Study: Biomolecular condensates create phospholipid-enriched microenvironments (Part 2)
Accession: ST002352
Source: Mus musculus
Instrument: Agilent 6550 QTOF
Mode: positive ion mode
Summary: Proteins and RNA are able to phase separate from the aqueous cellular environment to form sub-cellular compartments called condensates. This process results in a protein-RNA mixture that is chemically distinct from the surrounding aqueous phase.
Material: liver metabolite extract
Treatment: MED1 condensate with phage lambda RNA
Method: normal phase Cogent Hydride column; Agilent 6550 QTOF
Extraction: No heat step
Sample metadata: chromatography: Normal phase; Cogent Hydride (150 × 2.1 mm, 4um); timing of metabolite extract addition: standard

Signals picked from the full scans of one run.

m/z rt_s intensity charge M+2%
198.2 87 1.3e5 - -
254.2 87 5.8e4 - -
211.2 87 5.5e4 - -
193.2 87 4.6e4 - -
256.2 87 3.7e4 - -
338.3 88 5.2e6 1 3
226.2 88 1.2e6 1 -
228.2 88 8.5e5 1 -
675.7 88 6.0e5 1 14
244.2 88 4.5e5 1 -
208.2 88 2.0e5 - -
444.4 88 1.3e5 - -
191.1 88 8.3e4 - -
173.1 88 6.9e4 - -
337.3 88 6.8e4 - -
771.6 88 5.5e4 1 -
242.2 88 4.8e4 - -
431.4 88 4.3e4 - -
295.2 88 4.2e4 - -
511.2 88 4.1e4 - -
242.2 88 3.9e4 - -
95.1 88 3.9e4 - -
354.3 89 3.6e5 1 6
415.2 89 1.9e5 1 -
310.3 89 8.8e4 - -
334.3 89 5.8e4 1 -
352.3 90 6.8e5 1 -
432.2 90 1.0e5 1 -
348.3 90 5.0e4 1 -
409.3 90 4.6e4 - -
336.3 91 1.1e6 1 -
387.2 91 1.1e6 1 4
404.2 91 4.5e5 1 5
445.2 91 1.2e5 1 -
105.1 91 4.7e4 - -
267.1 91 4.7e4 - -
319.3 91 4.3e4 - -
313.2 91 4.3e4 - -
448.4 92 1.0e5 - -
350.3 92 7.1e4 1 -
334.3 92 5.8e4 1 -
412.4 92 4.9e4 1 -
370.3 93 2.5e5 1 12
368.3 93 1.2e5 1 -
297.2 93 6.8e4 1 -
227.2 93 5.3e4 - -
298.3 93 4.9e4 - -
311.3 93 4.5e4 - -
325.3 93 4.4e4 1 -
400.3 93 4.4e4 1 -
384.3 93 4.1e4 - -
239.2 93 4.0e4 - -
350.3 94 8.9e4 1 -
492.4 94 7.6e4 - -
269.2 94 6.8e4 1 -
269.2 94 6.5e4 1 -
377.3 94 6.3e4 1 -
123.1 94 6.2e4 - -
255.2 94 6.0e4 - -
255.2 94 5.8e4 - -
241.2 94 5.6e4 - -
283.2 94 5.5e4 1 -
297.3 94 5.5e4 1 -
353.2 94 5.3e4 - -
395.4 94 5.1e4 1 -
327.3 94 5.1e4 1 -
420.3 94 4.4e4 - -
285.2 94 4.4e4 - -
195.1 94 4.4e4 - -
327.3 94 3.8e4 1 -
394.3 95 1.9e5 1 6
372.3 95 1.5e5 1 -
256.2 95 9.4e4 - -
299.3 95 6.6e4 - -
508.5 95 4.0e4 1 -
386.3 96 9.5e4 1 25
341.3 96 4.8e4 - -
280.3 96 4.4e4 - -
258.2 96 4.1e4 1 -
228.2 97 1.0e6 1 2
382.0 97 1.3e5 1 -
211.2 97 6.2e4 - -
536.4 97 5.3e4 - -
193.2 97 5.1e4 - -
347.2 97 4.4e4 - -
286.2 97 4.3e4 - -
346.0 97 4.2e4 1 -
283.1 98 5.6e4 - -
401.2 98 5.4e4 - -
384.0 98 5.0e4 - -
466.4 98 4.6e4 1 21
272.2 98 4.1e4 - -
438.4 99 3.7e5 1 6
214.2 99 1.1e5 1 -
59.1 99 9.6e4 - -
251.0 100 6.2e5 1 4
181.0 100 2.3e5 - -
198.1 100 8.2e4 - -
552.5 100 7.1e4 - -
424.4 100 6.2e4 1 -
239.1 100 5.7e4 - -
359.3 100 5.5e4 - -
281.2 100 5.0e4 - -
279.1 100 4.3e4 - -
502.4 100 4.2e4 - -
183.1 100 3.7e4 - -
482.4 101 4.6e5 1 -
362.1 101 2.7e5 1 20
208.0 101 1.8e5 - -
510.4 101 6.1e4 - -
179.0 101 5.2e4 - -
496.4 101 3.6e4 - -
526.4 102 5.7e5 - -
570.5 102 4.8e5 - -
512.4 102 8.7e4 - -
468.4 102 6.7e4 1 -
556.4 102 6.2e4 - -
464.3 102 5.0e4 1 -
172.1 102 4.7e4 - -
540.4 102 4.0e4 - -
343.3 102 3.9e4 - -
210.1 103 3.2e5 - -
728.6 103 1.3e5 - -
533.3 104 2.1e6 1 8
315.1 104 7.4e5 1 -
516.3 104 5.6e5 1 -
614.5 104 1.5e5 1 -
531.3 104 1.2e5 - -
466.2 104 9.8e4 - -
480.3 105 1.3e6 1 8
498.3 105 7.0e5 1 8
462.3 105 2.8e5 1 -
554.3 105 1.6e5 1 -
516.2 105 1.3e5 1 -
514.3 105 1.2e5 - -
264.1 105 1.2e5 - -
496.3 105 5.0e4 - -
700.6 106 3.9e4 - -
292.1 107 3.7e5 - -
808.4 107 9.4e4 1 -
59.1 107 8.7e4 - -
307.1 108 9.0e6 1 2
772.6 108 1.7e5 1 -
329.1 108 1.0e5 - -
345.1 108 5.1e4 - -
255.2 108 4.3e4 - -
385.1 108 4.0e4 - -
658.5 109 2.0e5 1 -
744.6 110 5.5e4 - -
331.1 111 3.0e5 1 9
213.1 113 3.6e4 - -
816.6 114 8.3e4 1 -
241.2 115 6.8e4 - -
269.2 115 6.0e4 1 -
311.3 115 3.7e4 - -
241.2 116 6.7e4 - -
415.2 117 8.1e4 - -
255.2 117 7.5e4 1 -
283.2 117 5.7e4 - -
283.2 117 5.5e4 - -
271.2 117 5.1e4 - -
355.3 117 4.0e4 - -
269.2 118 8.4e4 1 -
313.3 118 6.5e4 - -
227.2 118 5.8e4 - -
257.2 118 4.9e4 - -
243.2 118 3.9e4 - -
702.5 120 7.0e4 1 -
257.2 120 3.9e4 - -
244.2 121 8.2e4 - -
227.2 121 6.2e4 - -
241.2 122 7.6e4 - -
299.3 122 6.2e4 - -
341.3 122 3.6e4 - -
301.2 122 3.6e4 - -
353.2 123 5.5e4 - -
299.2 123 4.8e4 - -
313.2 123 4.5e4 - -
308.2 123 3.9e4 - -
297.2 124 6.2e4 - -
285.2 124 6.1e4 - -
285.2 124 5.2e4 - -
271.2 124 5.2e4 - -
391.3 124 4.3e4 - -
325.3 124 4.1e4 - -
432.2 124 3.8e4 - -
244.2 125 8.7e4 - -
255.2 125 6.7e4 - -
327.3 125 5.3e4 - -
213.2 125 4.8e4 - -
213.2 126 4.5e4 - -
327.3 126 4.2e4 - -
201.1 127 1.1e5 - -
315.3 128 3.9e4 - -
311.3 129 4.2e4 - -
114.1 132 5.8e4 - -
146.1 133 1.4e5 - -
860.7 133 4.7e4 - -
244.2 134 1.0e5 1 -
218.1 134 5.4e4 - -
113.0 136 3.6e4 - -
614.5 137 4.0e4 1 -
269.2 138 7.3e4 - -
746.6 142 4.5e4 1 -
250.1 143 9.6e5 1 -
609.1 143 5.2e4 - -
230.2 143 3.8e4 - -
158.1 144 6.2e4 - -
172.1 146 3.8e4 - -
89.1 149 1.8e5 - -
658.5 150 4.0e4 1 -
537.3 155 8.1e4 1 -
373.0 158 1.1e5 - -
904.7 158 4.1e4 1 -
123.1 159 1.0e7 1 -
759.4 159 3.9e4 1 -
213.2 161 4.8e4 - -
255.2 162 6.8e4 - -
298.1 164 2.1e5 - -
144.1 164 4.0e4 - -
151.1 168 3.8e4 - -
227.2 169 5.7e4 - -
299.3 169 5.3e4 - -
121.1 169 3.8e4 - -
255.2 170 6.8e4 - -
269.2 174 7.4e4 - -
176.1 175 2.5e5 1 -
158.1 175 1.9e5 - -
269.2 178 7.1e4 - -
174.1 180 5.0e4 - -
192.1 180 3.7e4 - -
638.1 182 5.8e4 1 -
61.0 186 2.4e5 - -
195.1 186 1.6e5 1 -
901.2 189 6.2e4 - -
930.2 191 8.9e4 - -
139.1 198 5.3e4 - -
121.1 199 3.9e4 - -
89.1 206 1.7e5 - -
213.2 208 3.7e4 - -
153.0 210 4.5e4 - -
269.2 212 5.0e4 - -
250.1 222 6.9e4 - -
137.0 223 1.5e6 1 -
269.1 223 3.1e5 1 -
239.1 223 1.8e5 1 -
256.2 223 5.3e4 - -
537.2 224 1.7e5 1 -
906.2 227 3.7e4 - -
268.1 237 1.7e5 - -
192.1 237 6.5e4 - -
346.1 237 6.3e4 - -
295.1 241 7.2e5 - -
346.0 243 1.1e5 - -
251.0 244 9.6e4 - -
296.1 244 7.3e4 - -
293.1 245 2.3e7 1 -
153.1 245 8.6e4 - -
160.1 246 3.4e5 - -
317.1 246 8.2e4 - -
264.1 246 3.6e4 - -
283.2 265 5.8e4 - -
300.2 266 8.5e4 - -
284.1 275 4.4e4 - -
189.1 278 1.7e5 - -
638.1 278 3.8e4 - -
227.2 283 5.1e4 - -
901.2 286 4.2e4 - -
930.2 288 5.7e4 - -
269.2 294 3.6e4 - -
415.2 298 3.8e4 - -
152.1 300 4.0e4 - -
288.1 315 8.6e5 1 5
867.2 315 2.3e5 1 17
575.1 315 2.1e5 1 13
1154.3 315 7.4e4 1 -
862.2 315 4.2e4 - -
270.1 316 8.5e4 - -
344.2 319 9.5e4 - -
136.1 323 2.7e5 - -
930.2 327 4.5e4 - -
265.1 339 4.0e4 - -
388.3 355 8.3e4 - -
59.1 355 5.0e4 - -
129.1 369 6.4e4 - -
159.1 378 1.4e5 - -
460.1 385 4.0e4 - -
432.3 389 5.6e4 - -
173.1 389 5.4e4 - -
836.2 396 4.6e4 1 -
960.2 398 1.1e5 - -
126.0 400 1.3e6 1 5
668.1 400 3.4e5 1 17
251.0 400 1.0e5 - -
1085.2 400 1.0e5 1 28
1210.3 400 7.6e4 1 -
793.2 400 4.2e4 - -
835.2 404 1.5e5 - -
143.1 411 1.8e5 - -
476.3 419 3.7e4 - -
284.1 425 1.8e5 - -
580.2 447 4.8e4 - -
921.2 452 2.0e5 1 -
317.1 452 9.0e4 - -
901.2 452 7.6e4 - -
609.1 452 6.4e4 - -
293.2 472 1.6e6 - -
247.1 472 1.3e5 - -
233.1 476 8.3e4 - -
189.1 476 3.5e5 - -
188.1 479 4.4e4 - -
205.1 480 3.8e4 - -
900.2 482 1.1e5 1 -
351.2 488 4.5e4 - -
859.2 490 4.7e4 - -
166.1 493 4.1e5 1 -
120.1 493 1.4e5 - -
405.0 493 3.8e4 - -
187.1 499 2.3e5 - -
182.1 499 2.2e5 - -
165.1 500 4.0e4 - -
574.1 503 2.3e5 1 -
176.1 509 3.0e5 - -
190.1 509 1.9e5 - -
284.1 509 1.5e5 - -
102.1 509 5.2e4 - -
194.1 511 7.7e5 1 -
350.1 511 9.5e4 - -
294.2 512 2.1e5 1 -
666.1 512 1.6e5 1 -
276.1 513 4.0e4 - -
150.1 515 2.7e5 - -
133.0 515 5.0e4 - -
132.1 517 1.7e6 1 -
131.1 521 1.1e5 - -
235.1 524 3.0e5 1 -
315.1 525 4.2e5 - -
274.1 527 1.3e5 - -
331.1 528 3.7e5 1 9
371.3 528 5.1e4 - -
132.1 529 1.7e6 1 -
86.1 529 4.6e5 1 -
59.1 529 5.3e4 - -
322.1 529 4.2e4 - -
192.1 529 4.1e4 - -
832.6 530 7.5e4 1 -
834.6 530 5.9e4 1 -
178.1 531 2.3e5 - -
162.1 531 2.0e5 - -
316.1 532 4.8e4 - -
810.6 534 1.3e5 1 -
806.6 535 5.0e5 1 -
884.5 535 9.5e4 1 -
804.6 535 4.3e4 - -
782.6 538 4.7e5 1 -
780.6 538 1.2e5 1 -
860.5 538 1.0e5 1 -
343.3 539 9.7e4 - -
309.1 540 2.9e5 1 -
306.1 541 3.9e4 - -
862.6 542 4.3e4 - -
206.1 542 3.8e4 - -
784.6 543 2.0e5 1 -
786.6 544 1.7e5 1 15
864.6 544 3.6e4 - -
560.1 545 2.0e5 1 -
380.1 545 9.7e4 - -
233.1 545 6.3e4 - -
264.1 546 1.1e6 1 2
234.1 546 1.4e5 - -
190.1 547 2.0e5 - -
756.6 547 8.7e4 1 -
302.0 547 5.4e4 - -
758.6 548 7.7e5 1 30
836.5 548 1.6e5 1 -
148.1 548 1.5e5 - -
130.1 548 9.0e4 - -
280.1 549 2.3e5 1 -
262.1 549 1.1e5 - -
631.1 549 4.6e4 - -
282.1 551 7.2e4 - -
180.1 553 4.6e5 1 -
134.0 553 2.9e5 - -
88.0 553 8.4e4 - -
148.1 553 5.2e4 - -
60.0 553 5.1e4 - -
205.1 555 5.5e4 - -
131.1 556 8.5e4 - -
72.1 557 3.3e5 1 -
348.1 557 1.8e5 1 -
231.1 557 8.1e4 - -
118.1 558 2.1e6 1 -
368.1 558 6.8e4 - -
355.0 560 1.4e5 1 -
357.0 560 7.6e4 1 -
359.0 560 5.0e4 1 -
174.1 560 3.7e4 - -
251.1 561 2.3e5 1 -
378.1 561 5.8e4 - -
321.1 564 1.2e5 1 -
